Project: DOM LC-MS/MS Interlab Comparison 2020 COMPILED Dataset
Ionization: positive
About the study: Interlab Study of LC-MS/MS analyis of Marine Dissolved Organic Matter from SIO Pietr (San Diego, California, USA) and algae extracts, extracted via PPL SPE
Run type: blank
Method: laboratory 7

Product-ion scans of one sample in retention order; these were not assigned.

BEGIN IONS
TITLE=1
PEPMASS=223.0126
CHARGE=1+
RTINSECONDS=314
199.9966 100
176.9806 54
194.9912 33
163.0754 4
END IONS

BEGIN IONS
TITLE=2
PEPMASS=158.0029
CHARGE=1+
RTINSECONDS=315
125.0027 100
97.0080 27
106.9923 13
148.0185 9
END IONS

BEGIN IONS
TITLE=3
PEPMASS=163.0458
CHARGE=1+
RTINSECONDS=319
140.0298 100
163.0461 62
139.9823 16
138.0343 6
116.9664 6
122.0192 5
END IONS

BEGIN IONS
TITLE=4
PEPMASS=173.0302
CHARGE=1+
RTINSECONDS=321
150.0142 100
122.0194 50
149.9405 17
99.0036 8
173.0302 8
167.9509 6
90.9037 5
END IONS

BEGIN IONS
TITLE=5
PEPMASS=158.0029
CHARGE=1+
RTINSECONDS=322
125.0026 100
97.0079 27
106.9922 13
148.0185 8
END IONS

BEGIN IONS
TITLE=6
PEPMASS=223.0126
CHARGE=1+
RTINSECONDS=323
199.9966 100
176.9806 56
194.9912 34
163.0752 5
END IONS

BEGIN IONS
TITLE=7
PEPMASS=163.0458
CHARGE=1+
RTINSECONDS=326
140.0298 100
163.0460 64
139.9822 16
116.9663 6
138.0342 6
122.0192 5
END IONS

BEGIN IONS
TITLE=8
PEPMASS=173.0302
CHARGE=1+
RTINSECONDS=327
150.0142 100
122.0194 47
149.9405 21
173.0302 8
99.0036 8
167.9510 8
90.9037 6
END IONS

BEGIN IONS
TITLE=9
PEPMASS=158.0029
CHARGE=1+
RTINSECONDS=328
125.0026 100
97.0080 28
106.9922 13
148.0185 9
END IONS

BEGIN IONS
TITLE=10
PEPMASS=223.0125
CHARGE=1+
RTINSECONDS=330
199.9966 100
176.9807 53
194.9911 34
163.0752 5
163.1118 4
END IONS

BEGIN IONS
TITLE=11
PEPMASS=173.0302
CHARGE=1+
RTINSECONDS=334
150.0142 100
122.0194 49
149.9405 16
173.0302 9
99.0036 8
167.9510 7
90.9036 4
145.0353 4
END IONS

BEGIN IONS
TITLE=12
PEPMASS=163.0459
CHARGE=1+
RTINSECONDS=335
140.0298 100
163.0460 67
139.9823 14
138.0342 6
122.0191 5
116.9665 5
END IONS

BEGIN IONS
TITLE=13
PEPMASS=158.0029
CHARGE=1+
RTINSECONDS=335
125.0027 100
97.0080 27
106.9922 14
148.0185 9
END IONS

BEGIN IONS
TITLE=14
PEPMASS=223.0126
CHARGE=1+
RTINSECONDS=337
199.9966 100
176.9806 60
194.9912 36
163.0753 5
107.0860 4
END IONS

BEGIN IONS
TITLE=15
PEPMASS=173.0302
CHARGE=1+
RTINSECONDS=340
150.0142 100
122.0194 51
149.9405 17
173.0302 9
99.0036 8
167.9510 7
90.9037 5
END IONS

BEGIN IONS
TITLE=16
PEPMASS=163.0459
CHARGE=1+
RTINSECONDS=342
140.0298 100
163.0460 66
139.9823 13
116.9664 6
138.0342 6
122.0191 5
END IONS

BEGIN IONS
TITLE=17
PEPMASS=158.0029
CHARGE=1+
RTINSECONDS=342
125.0027 100
97.0080 27
106.9923 13
148.0185 9
END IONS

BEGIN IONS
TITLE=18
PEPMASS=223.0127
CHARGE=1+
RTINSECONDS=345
199.9966 100
176.9806 53
194.9913 32
163.0751 4
END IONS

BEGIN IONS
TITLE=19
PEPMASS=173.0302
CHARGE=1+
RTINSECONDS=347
150.0142 100
122.0194 50
149.9405 18
173.0303 9
99.0037 8
167.9510 7
90.9037 5
END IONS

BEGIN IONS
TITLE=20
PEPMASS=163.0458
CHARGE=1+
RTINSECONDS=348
140.0297 100
163.0459 64
139.9822 14
138.0341 6
116.9663 5
122.0192 5
END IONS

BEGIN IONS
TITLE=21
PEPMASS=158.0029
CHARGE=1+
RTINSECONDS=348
125.0026 100
97.0079 26
106.9922 13
148.0184 10
END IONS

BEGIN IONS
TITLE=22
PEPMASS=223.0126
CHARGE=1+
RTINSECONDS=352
199.9966 100
176.9805 52
194.9911 33
163.0753 5
135.0809 4
END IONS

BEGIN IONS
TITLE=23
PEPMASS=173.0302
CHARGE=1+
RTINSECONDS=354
150.0142 100
122.0194 52
149.9405 18
99.0036 9
173.0302 9
167.9509 7
90.9037 5
145.0353 4
132.0033 4
END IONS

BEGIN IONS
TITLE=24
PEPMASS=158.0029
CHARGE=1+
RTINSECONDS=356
125.0027 100
97.0080 27
106.9923 13
148.0186 10
END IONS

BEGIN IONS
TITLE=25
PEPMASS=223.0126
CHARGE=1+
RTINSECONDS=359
199.9966 100
176.9806 54
194.9912 32
163.0751 4
END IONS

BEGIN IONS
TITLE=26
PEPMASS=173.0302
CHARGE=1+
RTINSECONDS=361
150.0142 100
122.0194 50
149.9405 17
173.0302 9
99.0036 8
167.9510 7
90.9037 5
END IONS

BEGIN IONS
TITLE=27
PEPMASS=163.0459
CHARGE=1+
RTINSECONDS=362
140.0298 100
163.0459 67
139.9822 14
138.0342 6
122.0191 5
116.9664 5
END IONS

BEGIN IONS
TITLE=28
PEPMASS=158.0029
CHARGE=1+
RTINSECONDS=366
125.0027 100
97.0080 26
106.9922 13
148.0185 10
END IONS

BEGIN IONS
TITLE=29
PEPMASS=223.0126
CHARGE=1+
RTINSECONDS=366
199.9967 100
176.9807 58
194.9913 31
163.1117 4
95.0861 4
END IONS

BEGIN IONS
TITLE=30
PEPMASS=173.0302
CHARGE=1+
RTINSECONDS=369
150.0142 100
122.0194 51
149.9405 20
173.0302 9
99.0036 9
167.9510 7
90.9037 6
145.0353 4
END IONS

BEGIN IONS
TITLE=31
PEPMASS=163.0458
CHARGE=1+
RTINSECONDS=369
140.0298 100
163.0460 68
139.9822 12
138.0343 6
122.0191 5
116.9664 5
END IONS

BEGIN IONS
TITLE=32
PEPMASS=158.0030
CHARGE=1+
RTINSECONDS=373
125.0026 100
97.0080 27
106.9922 13
148.0185 10
END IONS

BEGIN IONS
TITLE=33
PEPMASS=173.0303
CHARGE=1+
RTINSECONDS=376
150.0141 100
122.0194 51
149.9405 17
173.0301 10
99.0036 8
167.9509 6
90.9036 5
145.0352 5
132.0035 4
END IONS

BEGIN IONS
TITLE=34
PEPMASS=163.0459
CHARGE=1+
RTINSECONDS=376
140.0298 100
163.0460 66
139.9823 13
138.0342 5
116.9664 5
122.0192 5
END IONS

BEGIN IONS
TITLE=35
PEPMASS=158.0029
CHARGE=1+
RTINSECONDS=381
125.0027 100
97.0080 27
106.9922 13
148.0185 11
END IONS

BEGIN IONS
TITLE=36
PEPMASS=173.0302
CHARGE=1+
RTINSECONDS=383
150.0141 100
122.0194 50
149.9404 15
173.0301 10
99.0036 9
167.9509 6
145.0352 4
90.9037 4
END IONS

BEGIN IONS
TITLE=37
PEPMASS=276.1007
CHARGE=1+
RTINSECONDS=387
168.9907 100
253.0845 76
184.9857 55
276.0998 40
187.0017 22
175.0014 21
192.0076 10
193.0119 7
271.0963 7
202.9961 6
END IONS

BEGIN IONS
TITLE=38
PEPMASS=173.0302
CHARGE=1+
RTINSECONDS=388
150.0142 100
122.0194 50
149.9405 16
173.0302 11
99.0036 8
167.9510 6
90.9037 5
145.0353 4
132.0035 4
END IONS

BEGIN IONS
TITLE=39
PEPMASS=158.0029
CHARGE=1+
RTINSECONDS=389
125.0027 100
97.0080 29
106.9922 14
148.0185 11
END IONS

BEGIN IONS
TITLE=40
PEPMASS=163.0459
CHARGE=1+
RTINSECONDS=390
140.0298 100
163.0460 68
139.9823 10
138.0343 6
122.0192 5
END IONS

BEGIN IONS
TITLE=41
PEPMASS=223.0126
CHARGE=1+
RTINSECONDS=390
199.9966 100
176.9806 59
194.9912 35
223.0113 5
END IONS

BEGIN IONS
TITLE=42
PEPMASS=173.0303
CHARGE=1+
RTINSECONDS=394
150.0142 100
122.0194 51
149.9405 18
173.0302 11
99.0036 8
167.9510 7
90.9037 5
145.0353 5
132.0035 4
END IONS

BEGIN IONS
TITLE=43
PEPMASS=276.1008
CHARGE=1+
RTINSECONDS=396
168.9909 100
253.0846 71
184.9859 49
276.1006 48
187.0015 24
175.0011 18
192.0065 8
193.0116 8
271.0941 7
170.9698 6
END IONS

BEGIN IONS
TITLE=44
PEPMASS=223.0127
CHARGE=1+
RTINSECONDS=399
199.9967 100
176.9807 52
194.9912 32
163.0752 5
END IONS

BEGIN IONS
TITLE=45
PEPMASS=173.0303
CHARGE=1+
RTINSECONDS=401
150.0142 100
122.0194 48
149.9405 15
173.0302 11
99.0036 8
167.9510 6
145.0353 5
END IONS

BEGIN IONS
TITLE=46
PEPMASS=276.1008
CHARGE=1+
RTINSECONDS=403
168.9907 100
253.0846 72
184.9858 50
276.1000 41
187.0014 18
175.0015 14
192.0065 11
202.9963 7
271.0936 7
170.9696 6
END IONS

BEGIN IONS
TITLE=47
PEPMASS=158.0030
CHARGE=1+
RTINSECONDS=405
125.0027 100
97.0080 28
106.9923 12
148.0186 10
END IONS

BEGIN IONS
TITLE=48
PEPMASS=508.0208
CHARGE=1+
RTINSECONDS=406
58.9612 100
117.9978 61
136.0082 39
99.9874 29
461.9878 15
141.0135 7
159.0241 5
END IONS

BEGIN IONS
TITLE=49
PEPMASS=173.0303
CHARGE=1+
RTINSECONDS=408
150.0142 100
122.0194 50
149.9405 14
173.0302 10
99.0036 8
167.9510 6
90.9037 5
145.0353 4
132.0035 4
END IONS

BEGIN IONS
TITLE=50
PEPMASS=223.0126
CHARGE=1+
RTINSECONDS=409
199.9966 100
176.9806 56
194.9911 34
163.0752 5
END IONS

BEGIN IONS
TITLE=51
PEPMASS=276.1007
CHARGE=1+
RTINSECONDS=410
168.9908 100
253.0847 71
184.9858 61
276.1000 47
175.0014 21
187.0017 18
192.0070 13
193.0117 6
271.0949 6
202.9963 6
END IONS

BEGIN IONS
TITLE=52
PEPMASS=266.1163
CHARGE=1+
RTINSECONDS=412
266.1165 100
175.0013 81
243.1006 79
236.1620 77
219.9849 46
193.0125 33
182.0219 26
198.0178 25
218.9848 10
261.1020 9
END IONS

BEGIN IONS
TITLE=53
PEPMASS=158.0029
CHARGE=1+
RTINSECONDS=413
125.0026 100
97.0079 27
106.9922 13
148.0185 12
END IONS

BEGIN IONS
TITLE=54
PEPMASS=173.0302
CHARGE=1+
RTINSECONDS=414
150.0141 100
122.0194 49
149.9404 17
173.0302 11
99.0036 8
167.9509 6
90.9036 5
145.0353 5
132.0034 4
END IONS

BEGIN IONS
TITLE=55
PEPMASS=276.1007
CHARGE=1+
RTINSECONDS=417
168.9907 100
253.0845 76
184.9857 52
276.1006 43
187.0013 21
175.0012 19
192.0066 11
202.9966 7
193.0118 6
271.0943 6
END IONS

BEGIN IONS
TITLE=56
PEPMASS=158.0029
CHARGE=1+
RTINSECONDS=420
125.0027 100
97.0080 28
106.9923 14
148.0185 12
END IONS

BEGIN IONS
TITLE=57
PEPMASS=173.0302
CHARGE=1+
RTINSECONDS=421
150.0142 100
122.0194 49
149.9405 16
173.0302 11
99.0036 8
167.9510 6
145.0353 5
90.9037 4
END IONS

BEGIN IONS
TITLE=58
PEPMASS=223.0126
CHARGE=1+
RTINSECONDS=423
199.9966 100
176.9806 57
194.9911 30
223.0128 4
END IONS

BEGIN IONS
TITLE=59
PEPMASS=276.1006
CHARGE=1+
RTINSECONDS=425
168.9908 100
253.0847 70
184.9858 54
276.1005 45
187.0012 22
175.0012 16
192.0070 11
193.0125 6
202.9966 6
170.9697 6
END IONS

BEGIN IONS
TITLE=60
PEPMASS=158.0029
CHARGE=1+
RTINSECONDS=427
125.0026 100
97.0080 26
106.9922 12
148.0185 12
END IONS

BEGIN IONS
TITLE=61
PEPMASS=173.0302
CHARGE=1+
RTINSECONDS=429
150.0142 100
122.0194 51
149.9404 16
173.0302 11
99.0036 8
167.9509 6
145.0353 5
90.9036 5
END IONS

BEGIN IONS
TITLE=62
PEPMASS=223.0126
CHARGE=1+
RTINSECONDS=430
199.9967 100
176.9807 52
194.9913 32
223.0128 5
163.0751 4
END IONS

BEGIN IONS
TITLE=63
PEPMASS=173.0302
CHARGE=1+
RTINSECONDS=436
150.0141 100
122.0194 50
149.9404 14
173.0302 11
99.0036 7
167.9510 5
145.0353 5
90.9036 4
132.0034 4
END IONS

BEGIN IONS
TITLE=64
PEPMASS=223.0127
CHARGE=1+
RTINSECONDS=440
199.9966 100
176.9806 53
194.9912 32
223.0127 5
END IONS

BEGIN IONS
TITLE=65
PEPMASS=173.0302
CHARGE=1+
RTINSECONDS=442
150.0142 100
122.0194 51
149.9405 15
173.0302 11
99.0036 8
167.9509 5
145.0354 5
90.9037 4
END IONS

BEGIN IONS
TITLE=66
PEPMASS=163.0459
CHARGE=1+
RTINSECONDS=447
140.0298 100
163.0460 70
105.0338 13
139.9823 8
138.0342 6
122.0191 5
END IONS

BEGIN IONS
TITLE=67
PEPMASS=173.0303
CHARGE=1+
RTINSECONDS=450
150.0141 100
122.0194 49
149.9405 16
173.0302 12
99.0036 8
167.9509 6
145.0353 6
90.9037 5
132.0034 4
END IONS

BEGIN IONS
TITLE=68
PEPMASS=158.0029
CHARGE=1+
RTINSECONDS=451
125.0027 100
97.0080 26
148.0185 13
106.9923 13
END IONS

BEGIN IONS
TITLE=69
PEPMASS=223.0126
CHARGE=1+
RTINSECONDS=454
199.9966 100
176.9806 56
194.9912 31
223.0142 5
END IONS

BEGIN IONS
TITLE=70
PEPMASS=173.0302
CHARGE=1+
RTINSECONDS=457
150.0142 100
122.0194 48
149.9405 16
173.0302 11
99.0036 8
167.9509 5
145.0354 5
90.9037 4
132.0035 4
END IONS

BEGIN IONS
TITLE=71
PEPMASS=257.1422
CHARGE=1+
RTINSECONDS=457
201.0797 100
257.1419 96
200.0764 55
93.0287 4
END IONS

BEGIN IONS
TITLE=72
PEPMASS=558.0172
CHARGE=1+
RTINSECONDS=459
58.9612 100
117.9978 45
136.0082 37
99.9874 23
511.9856 15
488.9701 7
141.0135 6
159.0239 5
END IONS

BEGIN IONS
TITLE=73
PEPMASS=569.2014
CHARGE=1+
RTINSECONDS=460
569.2012 100
334.0760 37
300.0335 33
318.0437 28
316.0641 21
238.1119 8
278.0125 6
271.9238 6
348.8833 5
95.0966 5
END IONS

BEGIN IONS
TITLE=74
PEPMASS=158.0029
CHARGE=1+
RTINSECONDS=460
125.0027 100
97.0080 27
148.0185 13
106.9922 13
END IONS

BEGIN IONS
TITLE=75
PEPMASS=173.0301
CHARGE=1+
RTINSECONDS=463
150.0141 100
122.0194 51
149.9405 13
173.0302 10
99.0036 8
145.0353 5
167.9509 4
132.0034 4
END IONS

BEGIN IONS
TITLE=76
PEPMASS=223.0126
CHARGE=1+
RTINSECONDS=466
199.9967 100
176.9807 51
194.9912 30
135.0806 4
END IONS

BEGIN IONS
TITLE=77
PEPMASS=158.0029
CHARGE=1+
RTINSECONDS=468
125.0027 100
97.0080 28
148.0185 14
106.9923 14
END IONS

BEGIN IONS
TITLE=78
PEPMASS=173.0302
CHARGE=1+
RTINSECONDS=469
150.0142 100
122.0194 51
149.9405 13
173.0302 11
99.0037 8
145.0353 5
167.9509 4
132.0035 4
END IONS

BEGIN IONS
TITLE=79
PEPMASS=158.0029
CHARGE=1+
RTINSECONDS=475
125.0027 100
97.0080 27
106.9923 14
148.0186 13
102.0917 6
END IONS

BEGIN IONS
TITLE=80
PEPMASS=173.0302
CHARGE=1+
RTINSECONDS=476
150.0142 100
122.0195 51
149.9405 15
173.0302 11
99.0036 8
145.0353 5
167.9511 5
132.0035 4
90.9037 4
END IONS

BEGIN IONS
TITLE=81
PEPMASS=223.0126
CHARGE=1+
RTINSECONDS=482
199.9966 100
176.9807 52
194.9913 31
223.0128 6
END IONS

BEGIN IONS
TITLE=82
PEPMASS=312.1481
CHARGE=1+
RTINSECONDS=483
284.1530 100
302.1636 77
288.9276 66
312.1481 29
306.9378 20
260.9328 13
278.9431 10
307.1692 10
266.1410 9
282.1380 5
END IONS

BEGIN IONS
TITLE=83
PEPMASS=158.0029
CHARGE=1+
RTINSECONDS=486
125.0027 100
97.0080 27
148.0185 14
106.9922 14
102.0917 7
END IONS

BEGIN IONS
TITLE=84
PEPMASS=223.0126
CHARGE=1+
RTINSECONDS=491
199.9967 100
176.9807 51
194.9914 31
223.0129 6
163.0753 5
END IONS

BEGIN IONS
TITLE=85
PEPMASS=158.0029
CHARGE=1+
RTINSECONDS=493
125.0027 100
97.0080 27
148.0185 15
106.9923 13
102.0917 4
END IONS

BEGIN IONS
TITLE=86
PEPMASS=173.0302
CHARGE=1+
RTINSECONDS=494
150.0142 100
122.0194 49
149.9405 13
173.0302 12
99.0036 8
145.0353 5
167.9510 4
END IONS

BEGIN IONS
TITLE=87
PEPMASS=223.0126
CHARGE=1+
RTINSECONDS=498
199.9967 100
176.9807 54
194.9912 32
223.0129 6
END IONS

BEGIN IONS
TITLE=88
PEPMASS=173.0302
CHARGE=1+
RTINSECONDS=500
150.0142 100
122.0194 49
149.9405 13
173.0303 12
99.0036 9
145.0353 6
167.9510 4
90.9037 4
132.0035 4
END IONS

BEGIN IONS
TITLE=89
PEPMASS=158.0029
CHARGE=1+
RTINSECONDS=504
125.0027 100
97.0080 27
148.0185 16
106.9922 14
134.9722 4
END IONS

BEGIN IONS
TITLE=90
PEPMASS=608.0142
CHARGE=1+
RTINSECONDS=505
58.9612 100
117.9977 38
136.0082 23
99.9873 17
561.9833 10
141.0136 7
538.9643 6
END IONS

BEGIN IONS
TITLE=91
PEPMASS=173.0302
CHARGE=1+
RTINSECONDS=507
150.0142 100
122.0194 49
149.9405 14
173.0302 12
99.0036 9
145.0353 5
167.9510 5
132.0034 4
90.9037 4
END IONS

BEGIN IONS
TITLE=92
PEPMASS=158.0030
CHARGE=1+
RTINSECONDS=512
125.0027 100
97.0080 28
148.0185 15
106.9923 13
134.9723 4
END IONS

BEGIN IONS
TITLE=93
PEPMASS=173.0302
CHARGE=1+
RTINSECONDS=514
150.0143 100
122.0195 50
149.9406 14
173.0304 12
99.0037 8
145.0354 5
167.9511 5
END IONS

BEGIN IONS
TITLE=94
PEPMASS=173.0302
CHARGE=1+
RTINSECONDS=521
150.0142 100
122.0194 52
173.0302 14
149.9405 13
99.0036 9
145.0353 5
132.0035 4
167.9509 4
END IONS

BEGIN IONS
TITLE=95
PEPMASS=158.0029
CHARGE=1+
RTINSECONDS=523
125.0027 100
97.0080 27
148.0185 16
106.9923 14
134.9723 5
END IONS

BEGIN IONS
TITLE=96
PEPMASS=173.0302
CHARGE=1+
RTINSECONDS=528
150.0142 100
122.0194 51
149.9405 14
173.0302 13
99.0036 8
145.0353 7
167.9509 5
132.0035 4
90.9037 4
END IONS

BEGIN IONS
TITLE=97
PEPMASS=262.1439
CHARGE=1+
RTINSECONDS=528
262.1437 100
84.9602 18
238.9452 11
256.9557 8
102.9704 5
90.9769 4
120.9812 3
247.1207 2
256.8831 2
212.9660 2
END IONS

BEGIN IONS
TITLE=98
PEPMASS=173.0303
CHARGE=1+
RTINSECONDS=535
150.0142 100
122.0194 49
173.0302 14
149.9405 11
99.0037 8
145.0354 6
132.0035 4
END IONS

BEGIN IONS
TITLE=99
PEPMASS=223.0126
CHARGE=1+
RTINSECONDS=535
199.9966 100
176.9807 47
194.9913 26
223.0134 6
135.0806 5
163.0752 5
107.0858 4
81.0703 4
END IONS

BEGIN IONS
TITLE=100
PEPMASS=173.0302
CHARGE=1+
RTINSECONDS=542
150.0142 100
122.0195 50
173.0303 15
149.9406 11
99.0037 8
145.0353 6
132.0036 4
END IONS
